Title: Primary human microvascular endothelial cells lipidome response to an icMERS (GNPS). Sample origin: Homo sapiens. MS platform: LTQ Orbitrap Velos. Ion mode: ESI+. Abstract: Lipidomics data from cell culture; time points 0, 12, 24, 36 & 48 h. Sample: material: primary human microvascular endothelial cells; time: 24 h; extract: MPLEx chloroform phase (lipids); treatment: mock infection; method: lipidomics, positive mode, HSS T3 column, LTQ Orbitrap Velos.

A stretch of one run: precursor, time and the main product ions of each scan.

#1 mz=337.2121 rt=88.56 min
319.3483 = 100%
303.3608 = 10%
302.1003 = 7%
296.0915 = 5%
295.2702 = 21%
278.9339 = 20%
277.2489 = 34%
275.2946 = 10%
264.2837 = 8%
245.1410 = 14%
237.2136 = 10%
226.0833 = 28%
211.0143 = 8%
200.9457 = 8%
183.1007 = 6%
175.1351 = 19%
173.0390 = 14%
168.9962 = 8%
138.0683 = 4%
127.1658 = 11%

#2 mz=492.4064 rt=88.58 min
483.5545 = 18%
482.0922 = 11%
477.3084 = 20%
476.5445 = 32%
475.4187 = 38%
474.4651 = 97%
458.3705 = 19%
448.2245 = 12%
447.4843 = 100%
436.4077 = 26%
435.0191 = 30%
434.3833 = 60%
433.4053 = 38%
432.7408 = 17%
429.4141 = 20%
419.3850 = 17%
414.1878 = 15%
409.1330 = 13%
405.3044 = 16%
397.3661 = 13%
378.1777 = 21%
360.3696 = 14%
348.2815 = 13%
331.2399 = 21%
325.2650 = 13%
270.1022 = 80%
209.0779 = 15%
208.0242 = 19%

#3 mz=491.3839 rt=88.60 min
475.5453 = 12%
474.3044 = 19%
473.3423 = 100%
464.5343 = 15%
462.2505 = 21%
449.1693 = 53%
435.3957 = 22%
433.3007 = 46%
432.2622 = 10%
428.1877 = 8%
417.0988 = 20%
415.2606 = 21%
408.4067 = 22%
406.2665 = 26%
403.2611 = 22%
379.2474 = 26%
377.1624 = 11%
371.3424 = 12%
365.4482 = 10%
355.1024 = 9%
327.9737 = 16%
321.2088 = 10%
280.9396 = 21%
252.0063 = 15%
239.1060 = 14%
195.2443 = 11%
177.0414 = 11%
167.1892 = 11%

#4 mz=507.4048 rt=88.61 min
348.3838 = 32%
312.9122 = 30%
264.9660 = 42%
250.1635 = 36%
243.0166 = 100%
240.1816 = 27%
238.9826 = 43%
200.0141 = 31%
191.1074 = 50%

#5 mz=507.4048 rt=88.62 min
498.5796 = 18%
495.1598 = 11%
491.4059 = 18%
490.3631 = 12%
489.5260 = 100%
471.4721 = 24%
463.4813 = 12%
451.5181 = 11%
450.4449 = 44%
448.4546 = 67%
447.4789 = 19%
444.1132 = 17%
431.6790 = 13%
422.4463 = 29%
396.2244 = 17%
395.2124 = 90%
393.2269 = 31%
371.2607 = 39%
296.3637 = 11%
293.2625 = 11%
269.3347 = 29%
253.1453 = 13%
243.0434 = 16%
241.0292 = 15%
237.2598 = 19%
225.0022 = 27%
193.1065 = 23%
137.0392 = 18%

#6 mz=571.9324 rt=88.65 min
563.6494 = 21%
562.9152 = 100%
555.6226 = 44%
554.5709 = 36%
553.5131 = 49%
537.3849 = 7%
528.3461 = 9%
514.2868 = 9%
511.2440 = 11%
487.2697 = 8%
460.5494 = 7%
455.7323 = 7%
441.4738 = 13%
439.7884 = 14%
436.8610 = 17%
436.1418 = 14%
432.1036 = 20%
431.0056 = 35%
411.3637 = 12%
383.2698 = 23%
372.4369 = 16%
343.2581 = 10%
339.3018 = 11%
328.3799 = 7%
312.1365 = 8%
299.1256 = 8%
272.9221 = 18%
270.2057 = 12%

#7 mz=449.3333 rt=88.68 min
433.0993 = 2%
431.4505 = 12%
430.0940 = 2%
414.3436 = 2%
405.4471 = 2%
403.3295 = 5%
397.3094 = 3%
391.2774 = 4%
376.2285 = 2%
319.0744 = 3%
314.2430 = 2%
309.2348 = 42%
308.1526 = 40%
307.0011 = 9%
293.0353 = 2%
291.2282 = 97%
290.1794 = 100%
289.1120 = 35%
273.2935 = 6%
187.1626 = 2%
151.0237 = 2%
150.1347 = 6%
149.0781 = 5%
143.1807 = 20%
142.1535 = 59%
141.1246 = 92%
110.9593 = 2%
99.1176 = 27%

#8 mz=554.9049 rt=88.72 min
537.8979 = 100%
536.7190 = 19%
509.4679 = 2%
497.4375 = 3%
470.3415 = 14%
469.4645 = 4%
354.3977 = 4%

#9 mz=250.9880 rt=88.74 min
250.9878 = 61%
241.9876 = 100%
223.9770 = 24%
176.0531 = 3%
153.0693 = 2%

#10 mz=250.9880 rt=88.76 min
234.1793 = 14%
233.1334 = 100%
209.2267 = 12%
207.1713 = 10%
206.0015 = 6%
199.1807 = 4%
193.1977 = 18%
191.1489 = 41%
187.1967 = 21%
176.1180 = 3%
175.1386 = 42%
170.1363 = 6%
166.0529 = 4%
164.0682 = 4%
153.0746 = 5%
151.1347 = 15%
136.1237 = 5%
132.0752 = 7%
131.0850 = 6%
123.1315 = 20%
109.0880 = 7%
108.0085 = 9%
95.0023 = 6%

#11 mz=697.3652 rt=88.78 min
680.5147 = 100%
679.7361 = 44%
678.8757 = 21%
661.2593 = 13%
655.0637 = 6%
638.8093 = 9%
623.5170 = 4%
612.3753 = 11%
608.6813 = 5%
599.7019 = 6%
580.8163 = 17%
573.5737 = 8%
572.8507 = 9%
568.6722 = 5%
565.5701 = 6%
560.8387 = 5%
527.6125 = 5%
509.4232 = 5%
350.2629 = 5%
340.1103 = 24%
323.2979 = 85%
312.3835 = 24%
311.3266 = 32%
309.3300 = 4%
305.2332 = 13%
279.2581 = 4%
228.1662 = 6%
226.9388 = 7%

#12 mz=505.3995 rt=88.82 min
497.5262 = 71%
496.9005 = 53%
488.2576 = 48%
487.4344 = 100%
486.4911 = 12%
475.1698 = 19%
473.5509 = 24%
461.2248 = 14%
459.7433 = 11%
449.2721 = 12%
448.5138 = 14%
447.5187 = 20%
446.5174 = 17%
424.3456 = 11%
421.1113 = 20%
420.4750 = 25%
406.3357 = 16%
393.3549 = 12%
375.0758 = 19%
369.8420 = 17%
349.2928 = 12%
345.2604 = 23%
338.3331 = 16%
307.3080 = 14%
299.2793 = 12%
241.2805 = 15%
195.0652 = 13%
193.2188 = 15%

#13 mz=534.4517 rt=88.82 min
508.4238 = 9%
492.8842 = 10%
475.8727 = 28%
474.8736 = 100%
462.9791 = 8%
441.3759 = 8%
431.8536 = 11%
415.8610 = 59%
347.9207 = 18%
322.9173 = 15%
302.9110 = 15%
300.9089 = 10%
296.3293 = 14%
288.9108 = 22%
253.8466 = 8%
227.9686 = 9%
225.9494 = 9%
204.7872 = 8%
139.1651 = 9%
119.9660 = 8%

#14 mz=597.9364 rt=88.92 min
590.0191 = 23%
583.3519 = 20%
581.5214 = 100%
580.5817 = 61%
579.6203 = 94%
563.3019 = 24%
545.2874 = 21%
541.4499 = 24%
540.4681 = 32%
539.2863 = 30%
538.0419 = 24%
537.2925 = 24%
534.7218 = 20%
524.5184 = 20%
513.1578 = 34%
508.5860 = 25%
469.2224 = 55%
452.5124 = 23%
441.8417 = 37%
439.3625 = 20%
437.4591 = 18%
407.4744 = 21%
402.2750 = 27%
383.3393 = 18%
355.4306 = 21%
327.2823 = 30%
292.1843 = 20%
285.3454 = 16%

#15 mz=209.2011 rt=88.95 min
191.0085 = 77%
182.1862 = 5%
166.9855 = 58%
149.0410 = 100%

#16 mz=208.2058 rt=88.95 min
208.2543 = 1%
208.2060 = 100%
208.1696 = 19%
208.1370 = 1%
208.0880 = 1%
207.1950 = 1%

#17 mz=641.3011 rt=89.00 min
624.2429 = 100%
622.9423 = 29%
611.4892 = 4%
605.3282 = 7%
599.6136 = 2%
598.6085 = 2%
595.4210 = 5%
581.3227 = 6%
567.3636 = 3%
556.1802 = 12%
539.2753 = 3%
527.2101 = 2%
524.8328 = 2%
488.5107 = 3%
468.4270 = 3%
454.4080 = 6%
453.3321 = 2%
413.3781 = 3%
395.2755 = 3%
384.3120 = 3%
359.1002 = 2%
353.3699 = 3%
340.0414 = 17%
283.3369 = 14%
278.9049 = 3%
267.2765 = 53%

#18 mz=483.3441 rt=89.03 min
467.3084 = 21%
466.4362 = 100%
465.2397 = 66%
455.5154 = 27%
447.4432 = 15%
441.2343 = 17%
439.1779 = 11%
425.2334 = 14%
424.2237 = 11%
423.3947 = 41%
409.2625 = 14%
405.6569 = 14%
398.0473 = 19%
396.4280 = 14%
376.3369 = 14%
354.2298 = 17%
350.4293 = 10%
344.2416 = 19%
343.3261 = 40%
329.2133 = 95%
301.3291 = 26%
292.1816 = 18%
239.1874 = 13%
227.1124 = 29%
215.2073 = 16%
197.1934 = 11%
170.9704 = 30%
125.1111 = 33%

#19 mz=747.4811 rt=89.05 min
739.1185 = 2%
730.8577 = 2%
606.7933 = 4%
469.3591 = 100%
301.2015 = 13%
184.1071 = 2%

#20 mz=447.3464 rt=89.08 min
307.1949 = 34%
289.1048 = 100%
149.0208 = 9%
141.1057 = 85%
99.1145 = 20%
83.0379 = 2%

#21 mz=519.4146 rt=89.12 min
511.0533 = 31%
509.0948 = 13%
503.2548 = 15%
502.4261 = 92%
501.5119 = 100%
492.3462 = 16%
486.9616 = 23%
484.3896 = 14%
483.5268 = 19%
461.0739 = 46%
459.0662 = 48%
457.3768 = 10%
445.2261 = 17%
434.6960 = 14%
414.7766 = 11%
402.3341 = 18%
393.4387 = 19%
385.0807 = 11%
371.2655 = 11%
369.0185 = 16%
337.2740 = 18%
313.1551 = 15%
273.2771 = 11%
269.3334 = 12%
263.2799 = 16%
253.0806 = 20%
237.2447 = 13%
213.0761 = 17%

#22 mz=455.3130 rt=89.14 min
446.8352 = 18%
439.3018 = 57%
438.3303 = 100%
437.2383 = 91%
419.3264 = 22%
413.4900 = 21%
411.1963 = 12%
410.2262 = 25%
398.2352 = 42%
397.2253 = 50%
395.0783 = 47%
371.2509 = 62%
370.0446 = 13%
369.3220 = 18%
360.8800 = 15%
343.0261 = 12%
339.2255 = 20%
337.3683 = 21%
329.1405 = 59%
325.1718 = 50%
315.2915 = 65%
306.8134 = 50%
306.1004 = 17%
305.1454 = 17%
283.2164 = 12%
268.2377 = 31%
209.1688 = 16%
121.1062 = 15%

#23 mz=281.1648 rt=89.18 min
281.1646 = 28%
264.2397 = 14%
255.1279 = 11%
151.0282 = 100%
150.8646 = 10%
150.0269 = 95%
149.0234 = 78%
104.9922 = 22%
95.1338 = 11%
91.0981 = 10%

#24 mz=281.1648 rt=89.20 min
264.2048 = 6%
263.2458 = 16%
207.0983 = 100%
206.1133 = 34%
205.0841 = 25%
151.0473 = 11%
150.0628 = 10%
149.1031 = 11%
141.1697 = 2%

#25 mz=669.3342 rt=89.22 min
660.6918 = 12%
652.5084 = 98%
651.6940 = 60%
650.6551 = 13%
613.5963 = 6%
611.5148 = 9%
610.6132 = 18%
609.6998 = 12%
606.7430 = 8%
602.9940 = 5%
555.3787 = 5%
552.7776 = 37%
550.8537 = 27%
534.8651 = 17%
533.9020 = 7%
499.2929 = 5%
497.5555 = 8%
437.1144 = 5%
436.0385 = 14%
369.1772 = 6%
350.3535 = 6%
340.0034 = 32%
312.2908 = 8%
311.3070 = 22%
295.2941 = 100%
284.3419 = 7%
283.3375 = 18%
181.1259 = 6%

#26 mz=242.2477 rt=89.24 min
225.1981 = 17%
219.2638 = 5%
200.0414 = 6%
196.0267 = 12%
184.2271 = 100%
183.0646 = 17%
182.0830 = 37%
181.0639 = 4%
136.8542 = 3%
130.1362 = 3%

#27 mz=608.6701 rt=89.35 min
591.7030 = 59%
590.7309 = 100%
552.3428 = 5%
353.4339 = 10%
352.3894 = 32%
297.3581 = 4%
296.3147 = 25%

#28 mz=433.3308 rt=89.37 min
416.2947 = 5%
415.3218 = 7%
375.1372 = 2%
373.1851 = 2%
322.9852 = 4%
321.0894 = 5%
307.2131 = 19%
293.0978 = 28%
289.1151 = 100%
287.8238 = 3%
275.0822 = 92%
273.9361 = 3%
148.9916 = 20%
141.0995 = 82%
127.0960 = 62%
99.1190 = 23%
85.1115 = 48%

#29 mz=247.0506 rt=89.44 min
230.0641 = 32%
217.2676 = 2%
206.1728 = 3%
205.0841 = 26%
187.9399 = 3%
186.9865 = 100%
124.0857 = 60%
95.1131 = 3%

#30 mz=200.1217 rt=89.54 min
183.1442 = 100%
181.8449 = 76%
172.0397 = 7%
168.1105 = 14%
164.0945 = 10%
160.1015 = 16%
159.0393 = 12%
158.0670 = 7%
157.2054 = 12%
154.1152 = 42%
140.1148 = 53%
137.0490 = 4%
130.1128 = 20%
103.0358 = 18%
100.0679 = 51%
99.1109 = 6%
86.0978 = 6%
73.0603 = 5%
72.0562 = 24%

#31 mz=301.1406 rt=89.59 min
284.1560 = 37%
283.2481 = 38%
273.2103 = 23%
265.0981 = 5%
260.0327 = 14%
254.7968 = 14%
245.3051 = 41%
240.2941 = 100%
236.9253 = 4%
211.2200 = 9%
184.9294 = 12%
181.0407 = 6%
171.1185 = 8%
153.0844 = 7%
137.0820 = 9%
123.0841 = 13%

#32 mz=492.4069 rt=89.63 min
483.8504 = 100%
475.2869 = 50%
474.3118 = 53%
460.2443 = 10%
452.4267 = 8%
448.2650 = 13%
447.2945 = 79%
444.4116 = 7%
435.1741 = 12%
434.4540 = 17%
433.0348 = 40%
432.1750 = 7%
430.0505 = 7%
423.1726 = 5%
418.1884 = 6%
411.1539 = 8%
410.2755 = 7%
407.4241 = 7%
403.8820 = 6%
403.1789 = 8%
392.2617 = 5%
380.0519 = 17%
362.2639 = 8%
356.1972 = 17%
307.3399 = 5%
295.1740 = 14%
283.9376 = 12%
131.0201 = 9%

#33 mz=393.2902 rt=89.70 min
384.3077 = 4%
376.2718 = 100%
375.2890 = 34%
358.4297 = 3%
357.2758 = 8%
354.3610 = 3%
336.1349 = 6%
334.8491 = 4%
333.3868 = 10%
311.2688 = 3%
305.3765 = 5%
281.1261 = 74%
280.2667 = 44%
279.1674 = 9%
277.1129 = 4%
263.1822 = 4%
239.2409 = 7%
206.7834 = 3%
179.9521 = 4%
168.9872 = 9%
168.0463 = 16%
167.1212 = 11%
155.1197 = 9%
151.1159 = 24%
150.0944 = 48%
149.0758 = 56%
137.1278 = 7%
114.1436 = 15%

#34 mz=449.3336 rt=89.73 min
433.7818 = 3%
432.2472 = 4%
431.4394 = 11%
391.1873 = 4%
371.4315 = 3%
361.4300 = 3%
309.2856 = 31%
308.3305 = 47%
307.2037 = 7%
291.1801 = 97%
290.1473 = 100%
289.0912 = 42%
167.0765 = 2%
151.1800 = 3%
150.1019 = 7%
143.1890 = 14%
141.0744 = 100%
86.0733 = 22%
85.0012 = 36%

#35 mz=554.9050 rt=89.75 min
546.4742 = 2%
537.8887 = 100%
536.8738 = 14%
495.4187 = 3%
470.2893 = 9%
469.5077 = 5%
354.3098 = 3%
309.3858 = 2%
297.3214 = 5%
296.3714 = 2%

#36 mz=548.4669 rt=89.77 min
539.6186 = 8%
532.2708 = 7%
531.4379 = 56%
530.4855 = 100%
518.5212 = 6%
493.0363 = 5%
491.1290 = 10%
490.2982 = 23%
489.3180 = 13%
487.4641 = 4%
475.0516 = 5%
471.1901 = 4%
463.6941 = 10%
462.8660 = 9%
453.4098 = 5%
432.2163 = 6%
418.2803 = 5%
412.9008 = 7%
412.0026 = 8%
409.0461 = 18%
403.1436 = 5%
361.1837 = 11%
313.1360 = 11%
311.2377 = 15%
307.1934 = 5%
289.1915 = 5%
223.0138 = 4%
197.2145 = 4%

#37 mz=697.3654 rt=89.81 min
689.5201 = 6%
680.4761 = 70%
679.6832 = 33%
678.8797 = 26%
662.6953 = 3%
652.5322 = 10%
649.2546 = 3%
638.2874 = 18%
612.0878 = 4%
599.5281 = 8%
587.5146 = 5%
580.7163 = 17%
573.5436 = 9%
553.5418 = 8%
523.2044 = 6%
498.7783 = 3%
452.3491 = 4%
449.2357 = 3%
440.4157 = 3%
430.4286 = 3%
395.4405 = 3%
339.8472 = 31%
336.2136 = 3%
323.3228 = 100%
322.1325 = 4%
311.2482 = 63%
307.2359 = 3%
303.9496 = 4%

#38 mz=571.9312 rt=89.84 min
563.8109 = 76%
563.0150 = 78%
555.5706 = 30%
554.5276 = 100%
553.2830 = 28%
544.4387 = 12%
541.5022 = 26%
514.4780 = 27%
511.3777 = 21%
487.3877 = 25%
471.9982 = 11%
457.2768 = 12%
445.7311 = 12%
439.4967 = 18%
436.4322 = 11%
432.2379 = 43%
431.1679 = 71%
430.1037 = 16%
404.4239 = 12%
402.2312 = 12%
383.4110 = 12%
355.2644 = 19%
291.0326 = 19%
287.1993 = 16%
283.1920 = 15%
273.0721 = 13%
270.2556 = 13%
179.1345 = 10%

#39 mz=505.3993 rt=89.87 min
496.9662 = 20%
488.3954 = 40%
487.5188 = 100%
485.8882 = 11%
478.4286 = 9%
474.1800 = 16%
470.3950 = 13%
461.7546 = 26%
448.8952 = 13%
447.0413 = 25%
445.3111 = 20%
432.2753 = 27%
431.1868 = 21%
420.0737 = 27%
408.5013 = 11%
393.3865 = 17%
390.8420 = 8%
387.1871 = 31%
376.4162 = 9%
369.1301 = 14%
351.2687 = 25%
324.0651 = 11%
319.3868 = 21%
297.0293 = 8%
281.1604 = 12%
266.2750 = 18%
212.1112 = 11%
123.1047 = 8%

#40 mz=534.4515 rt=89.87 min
526.4963 = 7%
517.0297 = 7%
492.8831 = 17%
482.8194 = 8%
475.8730 = 26%
474.8730 = 100%
431.8541 = 11%
416.8583 = 11%
415.8595 = 49%
370.7063 = 6%
347.9231 = 11%
342.7913 = 7%
338.7150 = 6%
322.9134 = 11%
320.9191 = 15%
304.9036 = 10%
300.9115 = 9%
296.3320 = 10%
288.9107 = 16%
216.8587 = 7%
200.0253 = 7%
170.0982 = 6%
133.9391 = 6%
132.1487 = 6%
125.9543 = 6%
112.9986 = 7%
90.0736 = 7%

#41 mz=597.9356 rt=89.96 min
581.5443 = 85%
580.7442 = 75%
579.5639 = 100%
563.4467 = 10%
547.2859 = 11%
540.1580 = 42%
538.2955 = 35%
534.3830 = 12%
513.0936 = 28%
510.1416 = 12%
485.4829 = 19%
469.4093 = 10%
433.5231 = 14%
424.4287 = 12%
423.4280 = 12%
416.3984 = 24%
387.2914 = 10%
341.2004 = 9%
311.8311 = 15%
310.1088 = 9%
309.2589 = 14%
305.3586 = 13%
283.2487 = 10%
235.1571 = 18%
219.2396 = 12%
191.1768 = 16%
175.9453 = 12%
136.1633 = 11%

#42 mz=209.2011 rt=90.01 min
190.9923 = 78%
168.1404 = 2%
167.0326 = 49%
149.0126 = 100%

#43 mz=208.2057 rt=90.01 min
208.2377 = 1%
208.2061 = 100%
208.1697 = 20%
208.1368 = 1%
208.0985 = 1%
207.1948 = 1%

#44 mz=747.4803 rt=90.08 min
730.6729 = 3%
729.9697 = 4%
606.6478 = 7%
469.3873 = 100%
301.1639 = 17%

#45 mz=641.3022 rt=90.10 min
624.3273 = 100%
623.4450 = 22%
612.2128 = 3%
605.5881 = 10%
597.6566 = 5%
567.3882 = 5%
557.5939 = 3%
524.6686 = 2%
490.5250 = 2%
449.3735 = 3%
441.4291 = 4%
435.4332 = 2%
423.9114 = 3%
413.6589 = 3%
357.3795 = 2%
340.1298 = 16%
339.1998 = 5%
283.2388 = 2%
268.7556 = 5%
267.2134 = 39%
249.2833 = 7%
